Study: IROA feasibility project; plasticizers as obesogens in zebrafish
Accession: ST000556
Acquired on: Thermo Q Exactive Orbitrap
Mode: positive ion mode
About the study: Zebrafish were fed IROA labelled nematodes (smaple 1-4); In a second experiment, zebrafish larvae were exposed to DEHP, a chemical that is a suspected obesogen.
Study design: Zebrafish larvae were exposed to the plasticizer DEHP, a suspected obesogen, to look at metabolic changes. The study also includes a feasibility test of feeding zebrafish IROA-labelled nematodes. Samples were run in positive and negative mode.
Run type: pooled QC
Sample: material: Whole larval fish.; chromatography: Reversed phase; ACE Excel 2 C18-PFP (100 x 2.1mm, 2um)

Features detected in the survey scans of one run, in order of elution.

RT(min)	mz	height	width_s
9.24	198.148	2.2e5	2
9.24	255.057	1.5e5	2
9.24	430.126	5.2e5	2
9.24	284.057	3.3e5	3
9.24	625.249	2.9e5	3
9.25	93.070	2.8e5	2
9.25	229.100	2.7e5	3
9.25	118.065	1.7e5	2
9.25	85.065	1.5e5	2
9.25	174.108	1.5e5	2
9.25	400.188	1.4e5	2
9.25	528.280	3.5e5	2
9.25	217.090	2.4e5	2
9.25	227.057	1.9e5	3
9.25	80.948	1.7e5	3
9.25	173.080	1.6e5	2
9.25	327.104	1.5e5	2
9.25	141.072	1.4e5	4
9.26	175.573	7.5e5	4
9.26	147.071	3.8e5	4
9.26	221.059	1.9e5	4
9.26	144.054	4.9e5	4
9.26	180.033	2.0e5	4
9.27	268.085	6.0e5	4
9.27	352.165	1.9e5	2
9.27	177.091	3.0e5	2
9.27	201.096	2.1e5	1
9.27	89.507	1.7e5	1
9.28	148.070	3.9e5	2
9.28	159.578	3.7e5	2
9.30	135.554	7.0e5	2
9.30	137.096	6.0e5	2
9.30	190.143	2.5e5	2
9.30	127.112	2.5e5	2
9.30	147.564	2.1e5	2
9.31	279.120	2.6e5	4
9.31	274.165	1.6e5	3
9.31	126.549	1.5e5	2
9.31	183.065	1.5e5	2
9.32	253.119	1.3e6	2
9.32	275.102	8.4e5	2
9.32	145.035	1.3e5	26
9.32	149.059	1.6e5	2
9.34	70.012	9.2e5	76
9.34	82.537	5.0e5	88
9.34	223.093	2.1e5	3
9.35	110.020	1.4e6	89
9.35	171.993	3.5e5	88
9.35	199.987	2.2e5	88
9.35	89.507	2.0e5	6
9.35	183.078	4.8e5	2
9.36	157.086	4.6e5	2
9.36	100.029	1.5e5	25
9.36	170.575	3.0e5	2
9.36	283.151	1.9e5	2
9.36	98.512	1.2e6	89
9.36	168.067	5.1e5	2
9.36	156.559	2.3e5	2
9.37	171.149	1.3e6	2
9.37	237.109	1.2e6	2
9.37	197.117	9.0e5	2
9.37	208.155	7.4e5	3
9.37	158.961	4.9e5	81
9.37	179.106	3.7e5	2
9.37	73.065	2.5e5	3
9.37	260.185	2.2e5	2
9.37	156.042	1.8e5	25
9.37	130.966	1.8e5	81
9.37	151.112	1.8e5	2
9.37	84.960	1.6e5	25
9.37	156.067	1.5e5	3
9.37	144.559	1.3e5	3
9.37	236.185	2.4e5	3
9.37	319.128	2.1e5	2
9.38	131.106	5.7e5	3
9.38	113.060	3.0e5	3
9.38	206.081	1.7e5	2
9.39	125.986	1.4e6	88
9.39	89.507	1.8e5	2
9.39	185.023	1.5e5	130
9.39	182.985	1.5e5	98
9.40	143.997	4.3e5	25
9.41	185.116	1.9e5	5
9.42	251.126	1.6e5	3
9.42	92.522	3.9e5	88
9.43	147.062	1.0e6	2
9.43	137.096	5.9e5	2
9.43	135.554	4.2e5	2
9.43	243.156	1.9e5	2
9.43	173.117	1.2e6	2
9.43	195.099	1.0e6	2
9.45	278.212	1.8e5	2
9.46	267.120	2.9e5	3
9.47	223.133	3.2e5	4
9.47	91.027	9.9e5	89
9.47	245.114	1.8e5	4
9.48	216.159	2.3e5	2
9.48	198.149	1.7e5	2
9.49	89.507	1.9e5	11
9.50	239.125	2.3e5	5
9.51	365.231	1.8e5	2
9.51	91.024	1.7e5	25
9.51	347.220	1.7e5	2
9.51	137.096	1.6e5	2
9.51	243.158	1.4e5	2
9.52	141.091	2.5e5	3
9.52	173.117	2.4e5	2
9.54	245.137	9.7e5	2
9.54	162.559	2.2e5	3
9.54	267.120	4.1e5	5
9.55	227.128	5.3e5	5
9.55	99.513	2.5e5	88
9.55	245.114	1.5e5	5
9.55	249.109	2.2e5	5
9.55	159.578	1.1e6	2
9.55	121.101	6.9e5	2
9.55	223.133	3.4e5	4
9.55	221.059	1.9e5	2
9.55	127.047	1.7e5	2
9.55	194.048	1.6e5	2
9.55	138.554	1.5e5	2
9.55	148.572	1.4e5	2
9.56	148.070	9.5e5	2
9.56	111.117	1.7e5	2
9.56	254.106	1.6e5	2
9.57	194.081	1.5e5	2
9.57	405.201	6.7e5	2
9.59	221.115	1.3e5	2
9.60	215.127	1.9e5	3
9.60	89.507	1.9e5	2
9.61	243.122	1.6e5	3
9.61	218.211	9.7e5	2
9.61	265.104	2.7e5	2
9.61	260.149	1.6e5	2
9.63	305.123	2.1e5	2
9.63	185.117	4.0e5	3
9.63	203.127	2.6e5	2
9.64	109.101	1.3e6	2
9.64	173.117	6.7e5	2
9.64	245.138	3.8e5	2
9.64	147.062	7.0e5	3
9.64	195.099	6.1e5	2
9.64	137.096	2.8e5	3
9.64	135.554	2.3e5	2
9.66	242.130	3.7e5	2
9.66	464.190	6.1e5	2
9.68	101.528	1.7e5	18
9.68	292.212	1.1e6	3
9.68	79.018	8.6e5	31
9.68	211.133	5.8e5	2
9.68	115.075	5.3e5	2
9.68	278.196	4.3e5	4
9.68	111.541	4.3e5	5
9.68	285.111	4.3e5	3
9.69	531.247	5.3e5	3
9.69	171.553	2.7e5	2
9.69	97.065	2.0e5	2
9.69	341.092	1.6e5	4
9.69	155.578	4.4e5	4
9.69	88.023	4.5e5	8
9.69	152.059	2.4e5	4
9.69	293.214	1.7e5	4
9.70	291.118	3.2e5	3
9.70	532.250	1.5e5	3
9.70	184.582	9.8e5	4
9.70	537.262	7.6e5	3
9.70	326.127	3.7e5	4
9.70	223.133	2.7e5	3
9.70	173.075	8.7e5	3
9.70	161.065	2.9e5	4
9.70	295.150	2.0e5	3
9.70	108.536	1.5e5	4
9.71	125.096	7.1e5	2
9.71	143.106	5.0e5	2
9.71	189.112	9.2e5	2
9.72	233.175	2.4e5	3
9.72	255.157	2.1e5	4
9.72	235.094	1.5e5	2
9.73	100.033	4.6e5	19
9.73	153.091	2.6e5	3
9.73	242.174	5.1e5	2
9.74	308.182	2.0e5	2
9.75	146.060	6.8e5	2
9.75	155.090	1.8e5	2
9.75	89.507	1.9e5	2
9.75	82.022	2.0e5	18
9.75	147.062	2.0e5	4
9.76	111.020	7.5e5	260
9.76	177.091	6.9e5	2
9.76	245.137	1.6e5	2
9.78	233.078	4.6e5	3
9.78	135.080	1.7e5	3
9.78	227.128	4.8e5	2
9.78	249.109	3.6e5	2
9.78	84.064	2.4e5	3
9.78	211.097	2.3e5	2
9.78	100.029	1.6e5	20
9.78	272.185	1.4e5	2
9.79	79.018	6.6e5	14
9.79	111.541	3.4e5	3
9.79	244.154	2.5e5	2
9.79	149.059	2.2e5	3
9.79	531.247	1.4e5	2
9.79	264.180	1.1e6	2
9.79	189.112	9.6e5	2
9.79	266.127	9.1e5	2
9.79	292.212	5.0e5	2
9.79	125.096	4.5e5	2
9.79	326.127	2.7e5	2
9.79	537.262	2.2e5	1
9.79	161.065	2.2e5	2
9.79	278.196	1.8e5	2
9.79	285.110	1.7e5	2
9.79	291.118	1.7e5	2
9.79	164.069	3.8e5	3
9.79	155.579	2.2e5	2
9.80	181.122	2.4e5	3
9.80	74.060	3.8e5	47
9.80	254.059	1.0e6	2
9.80	152.107	5.9e5	2
9.80	276.042	3.2e5	2
9.81	255.210	2.0e5	2
9.83	147.554	2.6e5	2
9.84	156.559	7.0e5	2
9.84	151.112	4.8e5	3
9.84	133.101	4.5e5	2
9.84	179.106	2.4e5	2
9.84	260.185	7.7e5	2
9.84	246.169	3.4e5	2
9.84	464.191	1.4e5	2
9.84	89.507	1.7e5	4
9.85	160.562	3.0e5	2
9.85	151.557	1.8e5	2
9.85	205.122	6.5e5	2
9.85	172.070	3.9e5	2
9.85	156.042	1.7e5	11
9.86	193.122	1.7e5	3
9.86	256.154	1.8e5	3
9.87	159.565	2.1e5	2
9.87	261.109	2.0e5	3
9.87	154.079	1.4e5	2
9.87	150.559	1.4e6	2
9.87	249.109	1.1e6	2
9.87	140.068	1.1e6	9
9.87	227.128	9.3e5	5
9.87	222.101	7.6e5	2
9.87	121.101	7.5e5	2
9.87	130.065	7.4e5	2
9.87	225.109	5.4e5	2
9.87	157.123	4.6e5	2
9.87	141.554	3.9e5	2
9.87	182.581	3.4e5	2
9.87	167.106	3.4e5	2
9.87	148.539	3.2e5	2
9.87	282.101	3.1e5	2
9.87	149.096	2.1e5	2
9.87	443.194	1.7e5	2
9.87	171.073	1.4e5	1
9.87	137.031	1.4e5	2
9.89	273.169	8.7e5	2
9.89	318.227	2.1e5	2
9.89	295.150	1.4e6	2
9.89	89.507	1.7e5	4
9.89	98.984	1.4e5	62
9.90	171.138	3.2e5	2
9.90	153.127	2.5e5	2
9.90	216.159	2.1e5	3
9.91	262.624	1.4e5	2
9.91	363.217	1.1e6	2
9.91	244.154	3.6e5	4
9.91	209.117	2.5e5	5
9.91	174.067	1.7e5	4
9.92	189.112	4.4e5	2
9.92	232.155	1.6e5	3
9.92	168.067	1.5e5	3
9.92	171.102	2.4e5	3
9.92	147.062	1.9e5	3
9.92	155.059	1.5e5	2
9.92	113.096	3.8e5	2
9.92	173.117	3.2e5	2
9.92	95.086	1.9e5	2
9.93	237.148	2.3e5	3
9.93	277.141	2.9e5	2
9.94	84.960	1.4e5	62
9.95	151.075	4.3e5	3
9.95	296.070	3.9e5	3
9.96	157.122	7.6e5	2
9.96	152.016	6.1e5	2
9.96	139.111	5.6e5	2
9.96	89.507	1.7e5	5
9.96	167.085	2.6e5	2
9.97	223.169	2.5e5	4
9.98	187.144	4.5e5	2
9.98	134.054	4.0e5	2
9.98	146.064	2.7e5	2
9.98	293.076	2.1e5	2
9.98	249.091	1.5e5	2
9.98	192.099	1.4e6	2
9.98	166.076	2.2e5	2
9.98	139.039	1.9e5	3
9.98	153.091	1.7e5	4
9.98	201.112	1.4e5	3
10.00	113.096	3.8e5	2
10.00	95.086	1.9e5	2
10.00	251.124	1.0e6	2
10.00	216.159	5.1e5	2
10.01	229.143	1.0e6	2
10.01	211.133	5.0e5	2
10.01	153.528	4.4e5	3
10.01	193.122	1.5e5	2
10.01	111.541	3.1e5	4
10.01	271.153	2.3e5	2
10.01	131.031	2.3e5	3
10.01	152.561	2.2e5	3
10.01	372.157	1.9e5	2
10.01	384.099	1.5e5	2
10.01	132.512	1.4e5	3
10.02	123.044	1.3e6	2
10.02	223.049	7.2e5	2
10.02	119.049	6.9e5	2
10.02	147.044	5.8e5	2
10.02	362.117	5.5e5	2
10.02	607.223	2.7e5	2
10.02	107.049	2.4e5	2
10.02	160.550	2.1e5	2
10.02	248.052	2.0e5	2
10.02	141.518	1.9e5	3
10.02	201.055	1.9e5	1
10.02	357.574	1.8e5	2
10.02	320.089	1.6e5	2
10.02	293.135	1.6e5	3
10.02	326.096	1.5e5	2
10.02	413.639	1.4e5	1
10.02	151.544	1.2e6	3
10.02	245.045	9.6e5	2
10.02	140.036	5.6e5	3
10.02	224.127	2.5e5	2
10.02	305.045	2.3e5	3
10.02	150.523	2.3e5	2
10.02	258.169	2.0e5	2
10.02	218.567	1.7e5	2
10.02	601.209	1.4e5	2
10.02	173.117	5.9e5	3
10.02	172.057	1.9e5	3
10.02	361.105	1.3e5	3
10.03	127.112	6.7e5	2
10.03	263.126	1.7e5	3
10.04	241.142	2.9e5	5
10.04	147.062	2.8e5	4
10.04	139.018	1.7e5	89
10.04	281.135	1.4e5	4
10.04	249.109	4.7e5	2
10.04	213.148	1.5e5	3
10.05	209.115	5.9e5	2
10.05	230.175	2.3e5	2
10.05	89.507	1.6e5	1
10.05	212.164	1.4e5	2
10.05	187.133	8.3e5	2
10.05	169.122	6.0e5	3
10.05	227.128	4.9e5	3
10.05	154.070	2.2e5	2
10.05	123.117	1.9e5	2
10.07	202.144	3.0e5	2
10.07	162.076	1.8e5	2
10.08	177.127	3.2e5	2
10.09	223.169	2.7e5	3
10.09	201.112	2.7e5	2
10.09	333.155	2.4e5	2
10.09	137.096	1.9e5	3
10.09	237.109	1.8e5	3
10.09	94.045	7.0e5	188
10.09	82.022	2.0e5	26
10.10	104.030	4.4e5	42
10.10	361.200	1.7e5	2
10.11	89.507	1.6e5	4
10.11	209.081	2.5e5	2
10.11	171.102	2.3e5	3
10.11	102.532	2.1e5	62
10.11	259.153	2.1e5	2
10.11	312.216	1.9e5	2
10.11	191.070	1.4e5	2
10.12	112.018	3.0e5	234
10.12	377.185	1.8e5	3
10.14	241.142	1.8e5	3
10.14	89.507	1.7e5	2
10.15	162.076	1.5e5	2
10.15	254.138	1.1e6	2
10.15	191.106	5.5e5	2
10.15	219.101	5.4e5	2
10.15	259.094	2.6e5	2
10.15	179.060	2.6e5	2
10.15	158.546	2.5e5	2
10.15	167.552	2.5e5	2
10.15	261.109	2.3e5	7
10.15	286.201	1.7e5	2
10.16	89.507	1.7e5	2
10.17	229.143	2.7e5	3
10.17	323.145	1.4e5	3
10.19	311.146	2.0e5	2
10.19	213.146	3.2e5	3
